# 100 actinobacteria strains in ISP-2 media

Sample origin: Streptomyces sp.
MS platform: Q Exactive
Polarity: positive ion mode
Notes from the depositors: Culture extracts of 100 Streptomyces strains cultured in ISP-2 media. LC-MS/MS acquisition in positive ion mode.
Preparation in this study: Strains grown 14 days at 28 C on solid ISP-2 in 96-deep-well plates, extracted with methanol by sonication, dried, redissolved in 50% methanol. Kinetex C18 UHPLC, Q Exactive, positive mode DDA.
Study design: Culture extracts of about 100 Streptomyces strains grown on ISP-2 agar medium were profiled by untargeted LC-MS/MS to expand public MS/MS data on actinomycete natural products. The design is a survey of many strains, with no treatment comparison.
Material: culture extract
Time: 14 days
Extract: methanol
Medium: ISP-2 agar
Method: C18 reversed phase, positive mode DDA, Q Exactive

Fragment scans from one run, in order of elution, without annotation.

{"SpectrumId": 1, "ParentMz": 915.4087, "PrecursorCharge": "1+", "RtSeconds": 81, "mz_array": [129.102,186.124,230.114,244.093,297.156,325.150,454.193,462.219,768.353,915.405], "intensity_array": [0.41,0.35,0.20,0.21,0.19,0.31,0.20,0.25,0.30,1.00]}

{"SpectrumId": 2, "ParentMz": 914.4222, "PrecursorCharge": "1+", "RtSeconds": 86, "mz_array": [230.113,297.156,301.151,325.151,396.187,515.210,568.236,586.246,667.305,685.315], "intensity_array": [1.00,0.39,0.62,0.56,0.45,0.33,0.34,0.48,0.54,0.46]}

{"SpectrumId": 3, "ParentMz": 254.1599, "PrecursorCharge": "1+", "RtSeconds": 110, "mz_array": [109.028,127.039,145.050,146.053,162.076,163.060,164.063,180.087,209.128], "intensity_array": [0.04,0.31,0.75,0.02,0.02,1.00,0.03,0.02,0.02]}

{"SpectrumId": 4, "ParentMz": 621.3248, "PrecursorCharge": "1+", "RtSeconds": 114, "mz_array": [116.071,126.055,129.102,195.113,213.123,214.127,310.176,311.180,407.229,408.232], "intensity_array": [0.03,0.06,0.03,0.10,0.53,0.03,0.37,0.03,1.00,0.12]}

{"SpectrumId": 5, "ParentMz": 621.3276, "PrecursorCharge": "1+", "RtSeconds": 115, "mz_array": [116.071,126.055,129.102,195.113,203.103,213.123,310.176,312.156,407.229,408.232], "intensity_array": [0.05,0.07,0.11,0.10,0.03,0.55,0.36,0.03,1.00,0.12]}

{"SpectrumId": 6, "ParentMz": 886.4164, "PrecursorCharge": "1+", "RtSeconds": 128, "mz_array": [195.113,227.103,324.155,409.244,437.239,522.220,551.283,653.314,670.341,671.344], "intensity_array": [0.06,0.07,0.32,0.06,0.18,0.07,0.10,0.12,1.00,0.17]}

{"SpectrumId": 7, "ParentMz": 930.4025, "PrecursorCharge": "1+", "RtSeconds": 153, "mz_array": [127.039,129.055,145.050,159.065,177.076,178.079], "intensity_array": [0.16,0.06,0.11,0.13,1.00,0.04]}

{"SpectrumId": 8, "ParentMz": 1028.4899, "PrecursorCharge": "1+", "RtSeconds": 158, "mz_array": [129.102,186.124,244.093,325.151,454.193,575.304,750.342,768.352,897.395,1028.489], "intensity_array": [0.43,0.40,0.27,0.26,0.23,0.25,0.28,0.48,0.34,1.00]}

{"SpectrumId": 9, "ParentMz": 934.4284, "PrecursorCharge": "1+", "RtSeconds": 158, "mz_array": [405.178,430.173,447.198,560.246,798.409,802.336,819.364,837.371,917.396,934.426], "intensity_array": [0.03,0.02,0.11,0.02,0.03,0.03,0.03,0.03,0.02,1.00]}

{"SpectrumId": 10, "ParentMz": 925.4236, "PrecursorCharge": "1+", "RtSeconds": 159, "mz_array": [213.123,240.098,258.108,288.119,298.103,315.130,354.164,482.225,539.246,540.250], "intensity_array": [0.13,0.14,0.11,0.37,0.15,0.12,0.10,0.17,1.00,0.11]}

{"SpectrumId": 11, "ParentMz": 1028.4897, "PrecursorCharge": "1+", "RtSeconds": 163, "mz_array": [129.102,186.124,187.071,244.093,325.150,575.304,750.342,768.352,897.395,1028.490], "intensity_array": [0.32,0.32,0.19,0.20,0.21,0.20,0.25,0.41,0.27,1.00]}

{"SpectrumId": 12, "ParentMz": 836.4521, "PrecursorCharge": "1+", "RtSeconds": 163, "mz_array": [129.102,228.171,301.150,436.255,529.298,533.271,551.282,608.304,818.441,836.451], "intensity_array": [0.36,0.15,0.05,0.05,0.11,0.13,0.36,0.14,0.14,1.00]}

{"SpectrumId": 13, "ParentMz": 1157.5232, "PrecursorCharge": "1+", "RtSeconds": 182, "mz_array": [256.144,284.139,341.161,396.224,398.167,428.193,511.251,630.252,647.279,648.282], "intensity_array": [0.12,0.27,0.14,0.13,0.27,0.12,0.31,0.17,1.00,0.15]}

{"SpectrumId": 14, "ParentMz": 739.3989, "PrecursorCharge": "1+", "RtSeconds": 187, "mz_array": [229.155,266.114,283.140,284.124,381.141,396.224,398.167,483.256,494.224,511.251], "intensity_array": [0.47,0.13,0.22,0.28,0.20,0.34,1.00,0.21,0.22,0.83]}

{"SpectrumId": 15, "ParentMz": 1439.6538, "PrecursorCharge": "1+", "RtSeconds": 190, "mz_array": [159.956,159.962,512.210,533.238,794.344,928.453,980.470,1132.367,1421.649,1439.654], "intensity_array": [0.03,0.03,0.13,0.07,0.03,0.04,0.03,0.03,0.04,1.00]}

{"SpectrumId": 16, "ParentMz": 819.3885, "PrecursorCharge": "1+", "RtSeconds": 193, "mz_array": [183.149,186.124,211.144,235.108,247.129,263.103,344.182,349.151,377.146,476.214], "intensity_array": [0.47,0.17,0.72,0.31,0.15,0.44,1.00,0.11,0.65,0.13]}

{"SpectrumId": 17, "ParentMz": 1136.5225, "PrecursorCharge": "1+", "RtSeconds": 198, "mz_array": [284.124,369.213,397.208,468.281,496.277,610.320,625.319,825.435,826.439,923.412], "intensity_array": [0.71,0.26,0.80,0.18,0.46,0.16,0.18,1.00,0.22,0.26]}

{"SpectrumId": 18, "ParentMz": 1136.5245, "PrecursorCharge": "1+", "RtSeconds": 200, "mz_array": [284.124,369.214,397.208,468.283,496.276,610.319,625.319,825.435,826.438,923.413], "intensity_array": [0.71,0.23,0.76,0.15,0.45,0.12,0.19,1.00,0.22,0.21]}

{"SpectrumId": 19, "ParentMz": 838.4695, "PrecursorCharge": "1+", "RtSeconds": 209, "mz_array": [169.134,215.139,272.160,338.135,385.244,409.208,437.203,550.287,581.366,607.309], "intensity_array": [0.46,0.99,0.25,0.26,0.20,0.56,1.00,0.21,0.20,0.14]}

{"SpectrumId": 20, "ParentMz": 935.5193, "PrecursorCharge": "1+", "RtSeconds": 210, "mz_array": [438.271,480.245,537.266,622.356,632.340,650.351,735.440,745.424,763.435,935.520], "intensity_array": [0.27,0.23,0.21,0.40,0.27,0.92,0.82,0.34,1.00,0.32]}

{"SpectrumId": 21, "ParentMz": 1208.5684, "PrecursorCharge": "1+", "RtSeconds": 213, "mz_array": [213.123,302.150,440.227,512.209,527.624,794.341,879.431,907.422,1022.491,1208.569], "intensity_array": [0.02,0.04,0.04,0.18,0.02,0.02,0.04,0.03,0.03,1.00]}

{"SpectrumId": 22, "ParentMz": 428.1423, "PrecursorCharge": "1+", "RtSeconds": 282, "mz_array": [121.074,181.095,182.098,237.110,241.058,242.042,243.046,428.143], "intensity_array": [0.02,0.51,0.02,0.01,0.02,0.73,0.04,1.00]}

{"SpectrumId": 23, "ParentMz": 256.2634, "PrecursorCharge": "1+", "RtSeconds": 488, "mz_array": [109.101,137.096,139.075,173.985,179.106,191.971,193.122,214.987,215.011,256.263], "intensity_array": [0.06,0.58,0.09,0.15,0.07,0.09,0.06,0.06,0.12,1.00]}

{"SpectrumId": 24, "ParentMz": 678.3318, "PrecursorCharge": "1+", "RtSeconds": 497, "mz_array": [337.023,393.086,469.117,525.180,526.183,581.243,582.246,637.305,638.309], "intensity_array": [0.03,0.05,0.04,0.38,0.06,1.00,0.18,0.18,0.05]}

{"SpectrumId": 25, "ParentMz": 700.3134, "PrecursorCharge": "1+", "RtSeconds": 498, "mz_array": [659.287,660.290,700.314], "intensity_array": [1.00,0.23,0.16]}

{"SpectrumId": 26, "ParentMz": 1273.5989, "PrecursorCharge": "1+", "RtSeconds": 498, "mz_array": [253.105,469.117,525.180,551.503,570.248,581.243,582.247,637.305,638.307,695.266], "intensity_array": [0.03,0.03,0.30,0.02,0.02,1.00,0.10,0.30,0.05,0.02]}

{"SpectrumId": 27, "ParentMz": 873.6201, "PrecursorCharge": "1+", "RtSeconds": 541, "mz_array": [315.157,441.298,442.301,455.313,456.316,482.325,496.339], "intensity_array": [0.02,0.91,0.12,1.00,0.14,0.03,0.04]}
